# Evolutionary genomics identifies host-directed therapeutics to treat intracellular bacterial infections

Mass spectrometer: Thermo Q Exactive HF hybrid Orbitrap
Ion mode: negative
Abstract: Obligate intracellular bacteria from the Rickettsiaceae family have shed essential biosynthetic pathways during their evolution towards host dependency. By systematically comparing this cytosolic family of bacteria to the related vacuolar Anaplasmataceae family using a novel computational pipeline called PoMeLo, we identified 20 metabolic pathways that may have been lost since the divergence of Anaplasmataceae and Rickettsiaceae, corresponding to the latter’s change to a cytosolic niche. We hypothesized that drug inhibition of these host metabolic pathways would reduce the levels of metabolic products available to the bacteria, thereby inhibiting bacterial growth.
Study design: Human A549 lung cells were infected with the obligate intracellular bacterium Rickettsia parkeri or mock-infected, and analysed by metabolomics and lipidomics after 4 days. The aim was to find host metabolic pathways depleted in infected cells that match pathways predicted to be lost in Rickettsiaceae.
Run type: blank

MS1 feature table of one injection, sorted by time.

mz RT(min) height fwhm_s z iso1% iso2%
700.5009 6.66 1.9e5 4 - - -
633.3436 6.66 1.8e5 6 - - -
621.4744 6.66 1.8e5 2 - - -
394.2880 6.66 1.3e5 4 - - -
267.1963 6.66 9.9e4 3 - - -
426.9819 6.66 7.3e4 4 - - -
666.3645 6.67 2.3e5 5 - - -
416.0220 6.67 2.1e5 9 - - -
439.2838 6.67 9.4e4 3 - - -
611.4896 6.67 9.1e4 3 - - -
809.3846 6.68 2.3e5 2 - - -
681.5675 6.68 1.9e5 23 - - -
299.2591 6.68 1.2e5 7 - - -
664.3097 6.68 9.6e4 3 - - -
802.3554 6.70 1.6e5 4 1 32 -
885.4362 6.70 1.1e5 4 - - -
841.4101 6.70 1.0e5 6 - - -
689.5370 6.70 8.1e4 5 - - -
330.9999 6.70 8.8e4 6 - - -
926.3621 6.70 7.9e4 4 - - -
627.5209 6.71 6.9e4 5 - - -
880.3722 6.71 6.9e4 2 - - -
850.4103 6.72 1.4e5 3 1 61 -
595.5425 6.72 7.1e4 2 - - -
423.2756 6.73 9.2e4 26 - - -
226.0901 6.74 7.6e4 3 - - -
830.3334 6.76 1.1e5 4 - - -
810.4047 6.77 1.6e5 5 - - -
662.5380 6.77 1.0e5 5 - - -
702.3819 6.78 8.4e4 5 - - -
301.7952 6.79 1.1e5 3 - - -
410.4086 6.80 1.1e5 4 - - -
301.7889 6.80 2.4e5 5 - - -
748.3669 6.80 1.7e5 5 - - -
811.3635 6.80 1.5e5 5 - - -
388.2788 6.80 8.6e4 6 - - -
623.4905 6.81 9.2e4 14 - - -
667.5518 6.81 1.2e5 16 - - -
323.1865 6.81 8.5e4 3 - - -
823.6180 6.81 7.1e4 8 - - -
225.1855 6.81 6.8e4 16 - - -
796.3887 6.82 1.0e5 6 1 66 -
749.3713 6.82 9.4e4 5 - - -
515.4471 6.82 8.4e4 5 - - -
409.4050 6.83 2.8e5 7 - - -
807.3377 6.83 1.0e5 4 - - -
373.2596 6.83 8.0e4 9 - - -
665.5368 6.83 1.4e5 12 - - -
393.1718 6.83 8.7e4 12 - - -
678.5411 6.83 7.0e4 3 - - -
852.3244 6.84 1.4e5 3 1 43 -
703.5529 6.84 1.3e5 26 - - -
301.7958 6.84 2.3e5 1 - - -
634.5058 6.84 1.1e5 19 - - -
390.2944 6.84 1.2e5 4 - - -
328.2363 6.84 6.9e4 9 - - -
806.3342 6.85 2.7e5 5 - - -
777.3189 6.85 1.1e5 4 - - -
636.5215 6.85 9.7e4 16 - - -
421.2991 6.85 8.3e4 5 - - -
673.4810 6.85 7.6e4 6 - - -
473.2425 6.85 8.2e4 3 - - -
404.3101 6.85 7.5e4 2 - - -
413.2909 6.86 1.5e5 18 - - -
633.6198 6.86 1.4e5 5 - - -
762.3830 6.86 1.1e5 5 - - -
390.0006 6.86 6.8e4 3 - - -
410.1619 6.86 7.0e4 9 - - -
333.2800 6.87 1.1e5 15 - - -
301.2173 6.87 1.0e5 7 - - -
368.3613 6.87 8.2e4 9 - - -
634.6230 6.88 7.7e4 3 - - -
748.3883 6.89 1.0e5 3 - - -
461.2912 6.89 8.0e4 11 - - -
337.2050 6.89 7.6e4 4 - - -
854.4301 6.90 1.4e5 5 - - -
777.5937 6.90 9.1e4 10 - - -
516.4058 6.90 8.4e4 5 - - -
239.1285 6.90 8.1e4 9 - - -
840.4145 6.90 7.3e4 4 - - -
323.1864 6.90 7.0e4 14 - - -
751.3614 6.91 3.1e5 4 1 43 -
554.4793 6.91 1.1e5 5 - - -
878.4418 6.91 8.3e4 2 - - -
781.5705 6.92 1.3e5 11 - - -
725.5404 6.92 1.2e5 5 - - -
799.3714 6.92 1.1e5 5 - - -
400.3066 6.92 1.1e5 4 - - -
821.4233 6.92 7.6e4 4 - - -
412.1226 6.92 6.7e4 3 - - -
784.3529 6.92 2.4e5 5 - - -
841.4106 6.92 2.2e5 4 - - -
822.3787 6.92 2.2e5 4 1 38 -
557.4540 6.92 1.9e5 5 - - -
649.5393 6.92 1.8e5 5 1 51 -
852.3398 6.92 1.8e5 4 - - -
632.5490 6.92 1.7e5 3 - - -
894.2587 6.92 1.6e5 3 - - -
680.5556 6.92 1.6e5 5 - - -
652.5643 6.92 1.3e5 6 - - -
676.3928 6.92 1.3e5 9 - - -
355.1871 6.92 1.2e5 8 - - -
379.2684 6.92 8.7e4 8 - - -
595.5424 6.92 8.6e4 7 - - -
723.5755 6.92 7.0e4 8 - - -
646.5651 6.93 2.9e5 5 - - -
904.2877 6.93 1.4e5 4 - - -
741.3216 6.93 1.3e5 6 - - -
575.4681 6.93 1.2e5 4 - - -
798.3677 6.94 2.7e5 5 - - -
563.5520 6.94 2.2e5 5 1 34 -
678.5471 6.94 1.4e5 5 - - -
633.3434 6.94 1.2e5 9 - - -
560.3495 6.94 8.7e4 9 - - -
748.4313 6.94 8.6e4 10 - - -
664.5585 6.94 8.2e4 7 - - -
572.4691 6.94 7.2e4 4 - - -
448.9965 6.94 6.9e4 9 - - -
565.4395 6.94 2.7e5 4 - - -
622.5196 6.94 2.1e5 4 1 51 40
625.5803 6.94 2.1e5 4 - - -
607.5619 6.94 1.9e5 5 - - -
705.5577 6.94 1.5e5 15 - - -
700.4141 6.94 1.5e5 9 - - -
301.7959 6.94 1.4e5 3 - - -
774.3224 6.94 9.7e4 4 - - -
781.3535 6.94 9.6e4 4 - - -
366.9934 6.94 9.0e4 13 - - -
658.3676 6.94 8.7e4 6 - - -
338.1974 6.94 7.6e4 16 - - -
374.2733 6.94 7.3e4 9 - - -
780.3933 6.95 1.7e5 3 - - -
592.4592 6.95 1.3e5 4 1 50 -
898.3303 6.95 1.3e5 4 - - -
407.1872 6.95 1.1e5 9 - - -
785.3547 6.95 1.1e5 3 - - -
393.1719 6.95 9.9e4 15 - - -
299.2590 6.95 7.7e4 10 - - -
483.3276 6.95 7.1e4 7 - - -
559.3474 6.96 2.0e5 11 - - -
824.6182 6.96 1.0e5 5 - - -
301.7892 6.96 2.2e5 3 - - -
405.3040 6.96 7.5e4 3 - - -
375.9850 6.96 7.0e4 21 - - -
335.2957 6.97 7.5e4 3 - - -
627.5223 6.97 7.2e4 4 - - -
402.2942 6.98 9.5e4 9 - - -
404.3100 6.98 6.7e4 3 - - -
420.3227 6.98 6.7e4 8 - - -
839.3946 6.99 1.6e5 4 1 47 -
443.3378 6.99 8.0e4 14 - - -
706.5583 6.99 7.2e4 7 - - -
301.7938 6.99 1.5e5 2 - - -
682.5714 6.99 8.1e4 14 - - -
640.5247 7.00 7.1e4 17 - - -
390.2944 7.01 9.1e4 11 - - -
810.4045 7.01 7.6e4 4 - - -
277.1812 7.01 6.8e4 5 - - -
829.3743 7.02 2.0e5 5 - - -
813.3794 7.02 1.7e5 5 - - -
1190.2817 7.02 1.3e5 3 1 101 -
762.3834 7.02 1.1e5 5 1 46 -
223.0279 7.02 8.1e4 5 - - -
914.4346 7.02 9.5e4 4 1 52 -
381.3738 7.02 7.7e4 8 - - -
755.3369 7.03 2.9e5 4 1 42 -
814.3825 7.03 7.6e4 4 - - -
830.3774 7.04 8.8e4 5 - - -
310.2834 7.05 7.1e4 10 - - -
416.0220 7.05 7.0e4 2 - - -
709.5309 7.06 6.8e4 11 - - -
801.3430 7.06 1.2e5 5 1 47 -
765.4032 7.07 9.0e4 3 - - -
561.3042 7.07 7.1e4 9 - - -
311.9747 7.07 7.0e4 6 - - -
764.3989 7.08 2.3e5 5 - - -
421.2995 7.10 8.2e4 3 - - -
765.3765 7.11 9.4e4 1 - - -
316.1041 7.11 8.9e4 3 - - -
445.3539 7.12 7.9e4 5 - - -
482.3332 7.12 7.2e4 15 - - -
871.6933 7.13 1.3e5 2 - - -
467.3048 7.13 8.2e4 3 - - -
311.2955 7.14 1.3e5 2 - - -
383.1745 7.14 1.7e5 2 - - -
310.2025 7.15 2.3e5 4 - - -
312.1718 7.15 2.2e5 2 - - -
493.3626 7.15 1.6e5 5 - - -
445.2211 7.16 2.9e5 5 - - -
789.4774 7.16 2.4e5 7 - - -
267.2329 7.16 2.1e5 5 - - -
897.4736 7.16 2.0e5 4 - - -
449.4362 7.17 2.5e5 2 - - -
459.3269 7.17 2.1e5 6 - - -
355.1873 7.17 2.0e5 6 - - -
708.5275 7.17 1.8e5 6 - - -
581.5271 7.18 3.1e5 5 - - -
368.2467 7.18 3.0e5 4 - - -
840.4147 7.18 3.0e5 4 - - -
481.3310 7.18 2.9e5 5 - - -
886.3954 7.18 2.8e5 3 - - -
838.4345 7.18 2.3e5 4 - - -
338.1975 7.18 2.2e5 5 - - -
325.0166 7.18 2.2e5 4 - - -
250.1447 7.18 2.0e5 7 - - -
469.2655 7.18 1.8e5 8 - - -
777.5925 7.18 1.8e5 3 - - -
824.4204 7.18 1.5e5 4 - - -
819.6404 7.18 2.8e5 6 - - -
352.2127 7.18 2.8e5 7 - - -
610.5617 7.18 2.6e5 5 - - -
530.2375 7.18 2.2e5 2 - - -
561.3030 7.18 2.0e5 4 - - -
665.5376 7.18 1.9e5 6 - - -
333.2798 7.18 1.6e5 5 - - -
586.3277 7.19 3.0e5 5 - - -
469.4262 7.19 2.2e5 4 - - -
311.2955 7.19 1.4e5 3 - - -
298.1299 7.20 2.9e5 8 - - -
221.1542 7.20 2.6e5 7 - - -
634.4084 7.20 2.5e5 3 - - -
506.4269 7.20 1.9e5 4 - - -
587.4281 7.22 1.4e5 2 - - -
520.4110 7.23 1.6e5 3 - - -
627.5221 7.23 8.4e4 5 - - -
897.4723 7.24 1.1e5 5 - - -
396.1459 7.24 7.7e4 6 - - -
869.4405 7.25 8.8e4 3 - - -
390.2945 7.25 8.3e4 7 - - -
637.5053 7.26 1.3e5 4 - - -
467.3051 7.26 6.8e4 6 - - -
337.3112 7.26 1.1e5 8 - - -
423.2755 7.26 9.4e4 7 - - -
248.9730 7.26 7.7e4 6 - - -
388.2787 7.26 6.7e4 3 - - -
839.3946 7.27 1.8e5 4 - - -
821.4236 7.27 8.2e4 3 - - -
895.4573 7.28 1.9e5 8 - - -
764.3985 7.28 1.2e5 5 - - -
557.4911 7.28 1.1e5 6 - - -
634.5060 7.28 7.4e4 5 - - -
824.6185 7.28 7.0e4 2 - - -
795.5963 7.28 7.9e4 2 - - -
840.3977 7.29 8.1e4 4 - - -
662.5375 7.33 1.0e5 6 - - -
747.4301 7.34 2.0e5 4 - - -
786.2825 7.34 1.7e5 6 - - -
262.0208 7.35 1.9e5 5 - - -
790.3886 7.35 1.7e5 6 - - -
640.5248 7.35 9.4e4 4 - - -
409.2445 7.35 2.5e5 6 - - -
805.6239 7.35 2.1e5 5 - - -
823.6174 7.35 1.7e5 5 - - -
337.2053 7.35 1.6e5 6 - - -
369.3006 7.35 1.2e5 2 - - -
405.2676 7.35 1.2e5 2 - - -
387.0261 7.36 2.7e5 5 - - -
645.5315 7.36 2.6e5 5 - - -
1018.5324 7.36 2.6e5 5 - - -
397.2264 7.36 2.2e5 7 - - -
445.2214 7.36 2.2e5 6 - - -
894.4983 7.36 2.1e5 3 - - -
1032.5486 7.36 1.9e5 5 - - -
701.5124 7.36 1.7e5 3 - - -
455.0137 7.36 1.7e5 6 - - -
558.3285 7.36 1.7e5 4 - - -
405.3037 7.36 1.7e5 5 - - -
393.1715 7.36 1.6e5 6 - - -
226.0899 7.36 1.5e5 7 - - -
292.8915 7.36 1.4e5 5 - - -
692.5408 7.37 3.0e5 3 - - -
519.4056 7.37 2.9e5 4 - - -
652.5241 7.37 2.3e5 5 - - -
867.3427 7.37 1.9e5 7 - - -
595.5422 7.37 1.8e5 5 - - -
619.4616 7.37 1.7e5 5 - - -
465.3242 7.37 1.5e5 7 - - -
699.4983 7.38 2.4e5 4 - - -
409.4052 7.38 1.7e5 5 - - -
381.2317 7.38 1.6e5 5 - - -
846.3702 7.38 1.5e5 6 - - -
623.5740 7.38 3.1e5 5 - - -
788.2812 7.38 2.7e5 5 - - -
358.9948 7.38 2.7e5 7 - - -
291.0073 7.38 2.7e5 5 - - -
241.2169 7.38 2.6e5 7 - - -
374.2731 7.38 2.6e5 5 - - -
459.3267 7.38 2.5e5 5 - - -
344.1353 7.38 2.4e5 5 - - -
244.0644 7.38 2.3e5 7 - - -
311.2954 7.38 2.1e5 5 - - -
329.2487 7.38 1.7e5 8 - - -
654.5405 7.38 1.6e5 10 - - -
646.5338 7.38 1.1e5 3 - - -
691.5380 7.39 3.0e5 4 - - -
337.2361 7.39 2.4e5 5 - - -
365.2670 7.39 1.9e5 5 - - -
440.9980 7.39 1.6e5 8 - - -
455.2505 7.39 1.3e5 5 - - -
416.0219 7.40 2.5e5 5 - - -
445.3538 7.40 2.1e5 5 - - -
830.3867 7.40 2.0e5 5 - - -
692.3415 7.40 1.7e5 3 - - -
310.2023 7.40 1.7e5 3 - - -
276.9916 7.40 1.6e5 10 - - -
333.2800 7.40 1.6e5 7 - - -
543.4792 7.40 1.5e5 2 - - -
837.4164 7.40 2.7e5 3 - - -
402.0059 7.40 1.8e5 2 - - -
762.4036 7.40 1.6e5 4 - - -
677.5371 7.40 1.5e5 10 - - -
402.2940 7.41 1.2e5 10 - - -
239.1285 7.41 1.0e5 6 - - -
242.1759 7.42 1.1e5 2 - - -
878.4425 7.42 7.7e4 2 - - -
510.3491 7.44 8.8e4 11 - - -
781.3962 7.45 1.1e5 3 - - -
662.5381 7.45 9.6e4 5 - - -
271.2278 7.45 8.2e4 14 - - -
267.1965 7.45 8.2e4 14 - - -
858.3641 7.46 2.2e5 3 - - -
824.4202 7.46 1.3e5 5 - - -
425.2910 7.46 9.6e4 12 - - -
626.5091 7.46 7.6e4 4 - - -
842.4132 7.47 1.5e5 5 - - -
461.2912 7.47 7.4e4 4 - - -
838.4358 7.47 2.0e5 3 1 36 -
228.2045 7.47 8.8e4 7 - - -
839.3947 7.49 1.8e5 4 - - -
730.4124 7.49 1.2e5 4 - - -
862.4462 7.49 7.3e4 3 - - -
776.3986 7.49 1.6e5 5 - - -
375.9850 7.50 8.3e4 13 - - -
383.1745 7.50 6.8e4 7 - - -
305.2390 7.50 8.5e4 5 - - -
391.3037 7.50 8.4e4 4 - - -
377.2588 7.50 7.1e4 5 - - -
390.2944 7.51 1.1e5 12 - - -
682.5710 7.51 8.1e4 11 - - -
388.2786 7.51 7.6e4 6 - - -
611.4895 7.51 7.5e4 20 - - -
1264.2985 7.52 1.1e5 4 1 102 -
473.2425 7.52 9.0e4 7 - - -
328.2359 7.52 7.3e4 3 - - -
307.0775 7.52 7.1e4 6 - - -
880.3568 7.52 1.4e5 3 - - -
835.3686 7.52 1.0e5 4 - - -
699.5796 7.52 9.7e4 2 - - -
720.0214 7.52 9.3e4 4 - - -
790.4153 7.52 8.1e4 4 - - -
623.4897 7.53 7.9e4 19 - - -
834.3652 7.54 2.3e5 5 - - -
805.3497 7.54 1.5e5 4 - - -
426.9822 7.54 6.9e4 21 - - -
885.4366 7.54 2.0e5 5 - - -
704.5561 7.54 8.9e4 12 - - -
649.5070 7.54 7.1e4 12 - - -
882.4625 7.55 7.9e4 2 - - -
795.5954 7.55 7.3e4 3 - - -
530.4425 7.55 7.9e4 6 - - -
289.0870 7.55 6.8e4 11 - - -
337.2054 7.57 8.1e4 5 - - -
886.4396 7.57 9.6e4 5 - - -
577.4148 7.57 8.2e4 9 - - -
467.3049 7.57 7.1e4 6 - - -
786.4601 7.58 2.0e5 5 - - -
869.4426 7.58 1.3e5 5 1 51 -
826.3998 7.59 2.1e5 4 - - -
779.3930 7.59 3.1e5 4 1 42 -
787.4634 7.59 9.7e4 5 - - -
849.4539 7.59 8.4e4 4 - - -
405.3038 7.59 7.3e4 9 - - -
843.6511 7.59 6.7e4 4 - - -
812.3836 7.60 1.4e5 5 1 50 -
675.6668 7.60 1.3e5 5 1 48 -
827.4030 7.60 9.1e4 5 - - -
802.3547 7.60 7.3e4 3 - - -
850.4101 7.61 1.8e5 4 - - -
809.3845 7.61 1.1e5 5 - - -
752.5699 7.61 1.0e5 5 - - -
808.4253 7.61 8.9e4 4 - - -
926.3616 7.61 8.2e4 3 - - -
437.4364 7.62 1.8e5 6 1 40 -
776.4185 7.62 8.6e4 5 - - -
630.5614 7.62 7.0e4 5 - - -
675.6164 7.63 2.5e5 5 - - -
634.5898 7.63 1.5e5 3 1 51 -
851.4130 7.63 8.3e4 4 - - -
705.5753 7.63 9.6e4 4 1 44 -
692.3408 7.63 6.9e4 5 - - -
656.5862 7.64 2.3e5 5 1 28 -
585.4858 7.64 1.2e5 6 1 53 -
676.6200 7.64 8.9e4 5 - - -
751.5680 7.64 1.9e5 4 - - -
582.5105 7.64 8.5e4 5 - - -
867.4261 7.66 8.9e4 4 1 54 -
727.6218 7.67 1.1e5 5 - - -
857.4053 7.69 2.0e5 4 - - -
234.9754 7.69 9.1e4 5 - - -
841.4103 7.69 1.6e5 4 1 37 -
